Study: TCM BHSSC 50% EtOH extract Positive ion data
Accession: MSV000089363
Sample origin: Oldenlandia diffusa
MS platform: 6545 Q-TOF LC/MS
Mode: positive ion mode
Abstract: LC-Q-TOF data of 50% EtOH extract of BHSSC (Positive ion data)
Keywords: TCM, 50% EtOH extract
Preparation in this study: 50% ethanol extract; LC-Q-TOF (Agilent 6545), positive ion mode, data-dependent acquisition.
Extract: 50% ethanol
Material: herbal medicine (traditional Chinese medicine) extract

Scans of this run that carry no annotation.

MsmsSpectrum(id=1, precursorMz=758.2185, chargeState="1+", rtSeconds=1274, masses=[136.0843, 147.0638, 181.0820, 184.0725, 207.0341, 221.0846, 249.1898, 300.2888, 341.0196, 504.3545], heights=[31, 58, 18, 100, 40, 25, 16, 5, 32, 4])

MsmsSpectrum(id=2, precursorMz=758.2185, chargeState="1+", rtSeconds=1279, masses=[124.0430, 125.0961, 135.1153, 137.0622, 173.0536, 184.0734, 192.1460, 207.0302, 221.0846, 251.1255, 281.0483, 295.1647, 326.9637, 341.0148, 415.0440, 421.1667, 523.3191, 678.3768, 713.6064], heights=[12, 7, 10, 6, 9, 100, 5, 17, 15, 4, 31, 4, 10, 28, 9, 6, 16, 11, 4])

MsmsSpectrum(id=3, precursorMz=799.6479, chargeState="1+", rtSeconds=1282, masses=[243.1334, 246.2259, 262.2518, 263.2512, 281.2674, 356.3391, 399.2259, 433.1860, 481.3623, 588.5838, 619.5818], heights=[12, 8, 100, 24, 12, 4, 6, 13, 7, 6, 15])

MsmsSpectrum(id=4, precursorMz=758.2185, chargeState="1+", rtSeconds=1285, masses=[147.0654, 184.0731, 185.0768, 207.0302, 221.0846, 264.2661, 281.0479, 324.9794, 341.0192, 395.3674, 457.4121, 474.9970, 681.5500], heights=[20, 100, 19, 24, 27, 4, 63, 14, 20, 11, 13, 3, 10])

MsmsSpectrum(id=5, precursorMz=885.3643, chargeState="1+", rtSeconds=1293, masses=[119.0847, 123.0422, 184.1464, 197.0312, 265.2562, 317.0942, 495.1260, 545.3096, 571.1683, 611.2135, 689.2374, 767.2855, 807.3149, 840.7474, 885.3604], heights=[100, 15, 7, 36, 16, 26, 30, 22, 11, 5, 54, 52, 37, 25, 59])

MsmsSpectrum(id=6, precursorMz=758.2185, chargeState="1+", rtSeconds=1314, masses=[123.0396, 138.0637, 147.0655, 184.0721, 207.0306, 221.0858, 281.0483, 295.1053, 326.9705, 341.0212, 355.0677, 373.1434, 415.0367, 498.2185, 503.1135], heights=[14, 12, 22, 100, 29, 21, 40, 21, 6, 11, 22, 5, 3, 4, 3])

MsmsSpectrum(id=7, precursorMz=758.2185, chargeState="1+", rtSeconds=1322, masses=[137.0541, 147.0654, 184.0727, 193.0481, 195.0957, 203.1783, 207.0302, 221.0846, 281.0496, 341.0180, 355.0677, 395.3602, 461.1973, 474.9994], heights=[8, 26, 100, 5, 8, 15, 7, 11, 25, 6, 10, 5, 9, 5])

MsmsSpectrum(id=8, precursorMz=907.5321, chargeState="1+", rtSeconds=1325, masses=[123.1131, 130.1580, 135.0781, 178.0966, 237.1092, 238.1759, 296.0979, 319.1536, 341.0149, 553.2243, 609.4494, 628.2318, 629.2363, 741.4304, 871.6829], heights=[22, 14, 10, 4, 5, 7, 7, 9, 14, 100, 3, 8, 24, 12, 5])

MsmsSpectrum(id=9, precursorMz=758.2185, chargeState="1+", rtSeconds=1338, masses=[125.0581, 137.0581, 147.0620, 160.1175, 184.0731, 187.1493, 207.0358, 221.0846, 281.0506, 341.0276, 622.4185, 717.4813], heights=[20, 16, 20, 10, 100, 14, 14, 44, 44, 20, 12, 6])

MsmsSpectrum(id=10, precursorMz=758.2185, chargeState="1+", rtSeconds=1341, masses=[124.9976, 147.0643, 151.0753, 184.0725, 207.0302, 221.0840, 254.2801, 281.0491, 315.2728, 326.9644, 341.0152, 415.0318, 583.5789], heights=[17, 8, 12, 100, 5, 18, 5, 21, 11, 4, 23, 14, 3])

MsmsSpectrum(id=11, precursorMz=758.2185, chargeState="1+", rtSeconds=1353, masses=[104.1078, 126.9997, 137.0945, 144.0167, 147.0645, 163.1498, 184.0729, 191.1454, 207.0352, 221.0824, 225.1122, 281.0492, 326.9583, 341.0194, 355.0742, 415.0365, 501.3161, 525.5356, 699.4552, 739.6052], heights=[17, 11, 8, 12, 26, 12, 100, 18, 11, 33, 5, 36, 16, 28, 16, 13, 24, 3, 7, 8])

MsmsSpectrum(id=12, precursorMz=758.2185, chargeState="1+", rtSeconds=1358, masses=[147.0632, 168.1334, 184.0724, 189.0501, 207.0351, 221.0809, 261.0334, 266.9989, 281.0528, 291.2281, 324.9856, 326.9705, 341.0212, 355.0655, 361.2702, 415.0390, 429.0867, 684.5522], heights=[45, 31, 100, 4, 20, 24, 12, 14, 46, 15, 12, 3, 12, 7, 3, 15, 24, 5])

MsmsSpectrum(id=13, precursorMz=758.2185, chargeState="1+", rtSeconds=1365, masses=[147.0656, 149.0425, 184.0726, 207.0330, 213.0122, 221.0817, 239.0730, 281.0510, 313.2704, 326.9703, 341.0148, 355.0677, 415.0320, 415.3348, 611.4387], heights=[22, 3, 100, 27, 10, 19, 5, 43, 3, 8, 15, 15, 6, 4, 6])

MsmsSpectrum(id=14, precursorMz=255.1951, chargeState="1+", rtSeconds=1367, masses=[107.0848, 144.0872, 147.0771, 151.1093, 172.0830], heights=[49, 100, 84, 62, 61])

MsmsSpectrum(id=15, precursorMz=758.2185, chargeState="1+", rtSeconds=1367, masses=[124.9994, 147.0654, 184.0719, 207.0307, 221.0893, 223.0639, 281.0514, 289.2891, 336.2245, 341.0192, 379.2163, 415.0375, 627.3962], heights=[16, 22, 100, 31, 5, 9, 53, 3, 8, 35, 17, 7, 9])

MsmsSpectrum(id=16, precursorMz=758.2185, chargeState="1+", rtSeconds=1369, masses=[147.0646, 178.0872, 184.0729, 207.0329, 213.1089, 221.0849, 228.0939, 231.1011, 264.1280, 266.9989, 281.0507, 326.9600, 341.0175, 343.1682, 355.0677, 402.1501, 415.0319, 603.5484, 714.5580], heights=[49, 8, 100, 24, 47, 11, 5, 11, 7, 14, 42, 11, 33, 6, 24, 2, 13, 7, 10])

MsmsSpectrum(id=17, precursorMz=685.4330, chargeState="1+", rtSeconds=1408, masses=[148.0656, 208.0363, 221.0818, 263.2386, 275.1037, 281.0526, 317.2077, 324.9856, 325.9835, 341.0202, 342.0178, 349.2678, 400.9893, 461.4200, 685.4296], heights=[12, 28, 27, 22, 40, 16, 5, 31, 53, 46, 31, 22, 20, 22, 100])

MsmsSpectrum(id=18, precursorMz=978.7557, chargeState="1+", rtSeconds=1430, masses=[109.0975, 121.0995, 139.1099, 141.1271, 143.0847, 143.1057, 145.1016, 149.0936, 155.1008, 162.1360, 173.0962, 227.1294, 245.2279, 259.2050, 277.2129, 295.2241, 315.2329, 351.2554, 893.4848], heights=[23, 38, 15, 15, 39, 58, 36, 40, 18, 24, 50, 17, 16, 15, 100, 22, 23, 10, 5])

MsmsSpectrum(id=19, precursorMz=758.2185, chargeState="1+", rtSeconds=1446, masses=[147.0656, 184.0719, 195.0031, 207.0305, 221.0847, 236.1581, 241.1618, 255.1175, 261.1842, 281.0486, 341.0139, 355.0674, 399.0118, 401.2316, 415.0319], heights=[77, 73, 14, 41, 36, 14, 6, 12, 13, 100, 36, 16, 10, 8, 18])

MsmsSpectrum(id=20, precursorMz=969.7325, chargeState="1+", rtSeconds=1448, masses=[125.0960, 143.1054, 255.2070, 598.1164, 951.7001, 969.7292], heights=[20, 13, 16, 3, 5, 100])

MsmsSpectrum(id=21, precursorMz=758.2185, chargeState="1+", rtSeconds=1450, masses=[123.0781, 147.0646, 149.0437, 173.1284, 184.0738, 207.0302, 221.0846, 267.0074, 281.0505, 287.0895, 326.9580, 341.0188, 355.0677, 415.0389, 690.5962, 712.4312], heights=[22, 93, 14, 29, 47, 21, 15, 4, 100, 11, 17, 34, 12, 20, 16, 18])

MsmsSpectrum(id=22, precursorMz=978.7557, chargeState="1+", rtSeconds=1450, masses=[105.0690, 113.0947, 121.1071, 163.1115, 175.1467, 259.2091, 277.2163, 631.4844, 682.5974], heights=[55, 48, 15, 33, 15, 5, 100, 16, 13])

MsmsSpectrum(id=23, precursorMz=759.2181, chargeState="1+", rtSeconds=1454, masses=[123.0819, 147.0654, 177.0836, 184.0738, 207.0330, 221.0846, 242.1355, 281.0479, 282.0510, 309.1295, 341.0236, 342.0171, 355.0700, 356.0717, 378.3030, 381.1534, 415.0319, 416.0467, 541.3451, 571.2097, 587.4647, 604.5395, 742.4191], heights=[16, 14, 24, 100, 20, 8, 12, 53, 60, 7, 28, 39, 28, 15, 29, 18, 9, 14, 21, 8, 6, 3, 4])

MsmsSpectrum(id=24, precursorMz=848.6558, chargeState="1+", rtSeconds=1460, masses=[163.1457, 232.9851, 434.3313, 491.3665, 575.5059, 848.6577], heights=[24, 3, 26, 16, 9, 100])

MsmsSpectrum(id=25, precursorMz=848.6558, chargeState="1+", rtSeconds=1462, masses=[149.1354, 196.0715, 277.2063, 551.5030, 552.3245, 575.5052, 659.6083, 710.6176, 746.5884, 848.6557], heights=[6, 9, 4, 14, 14, 10, 5, 10, 8, 100])

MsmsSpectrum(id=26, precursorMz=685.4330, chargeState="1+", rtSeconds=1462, masses=[108.0888, 119.0844, 188.9870, 207.0302, 221.0846, 251.9671, 275.2011, 281.0486, 282.2777, 323.1249, 341.0152, 342.0117, 343.0096, 355.0679, 356.0651, 685.4332], heights=[26, 25, 15, 20, 40, 11, 15, 22, 17, 10, 38, 21, 3, 10, 9, 100])

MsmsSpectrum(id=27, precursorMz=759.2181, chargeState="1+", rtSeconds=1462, masses=[111.0416, 124.9989, 147.0653, 148.0649, 184.0723, 205.1195, 221.0846, 239.1060, 261.1562, 266.9981, 281.0473, 282.0508, 292.1931, 296.1039, 313.2750, 326.9684, 341.0198, 377.1990, 385.1774], heights=[15, 19, 14, 11, 100, 2, 16, 7, 2, 14, 14, 9, 6, 3, 6, 11, 10, 10, 6])

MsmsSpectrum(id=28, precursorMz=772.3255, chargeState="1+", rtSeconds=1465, masses=[142.9359, 153.0890, 176.9929, 177.0895, 184.0719, 195.0079, 247.0606, 262.2524, 577.5065, 687.3484], heights=[25, 21, 8, 6, 100, 7, 14, 10, 12, 91])

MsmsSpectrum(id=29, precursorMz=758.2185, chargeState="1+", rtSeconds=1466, masses=[147.0658, 184.0723, 207.0307, 221.0846, 223.0629, 266.9989, 281.0510, 326.9641, 336.1864, 341.0177, 355.0675, 365.1052, 415.0319, 447.2039, 475.0045, 715.4587, 740.4210], heights=[37, 100, 17, 20, 5, 14, 37, 19, 4, 44, 31, 17, 8, 3, 5, 5, 5])

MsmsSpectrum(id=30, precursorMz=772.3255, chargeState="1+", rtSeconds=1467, masses=[142.9400, 174.1390, 195.0024, 196.0043, 304.9930, 339.3264, 687.3462, 754.4589], heights=[20, 12, 21, 22, 23, 5, 100, 8])
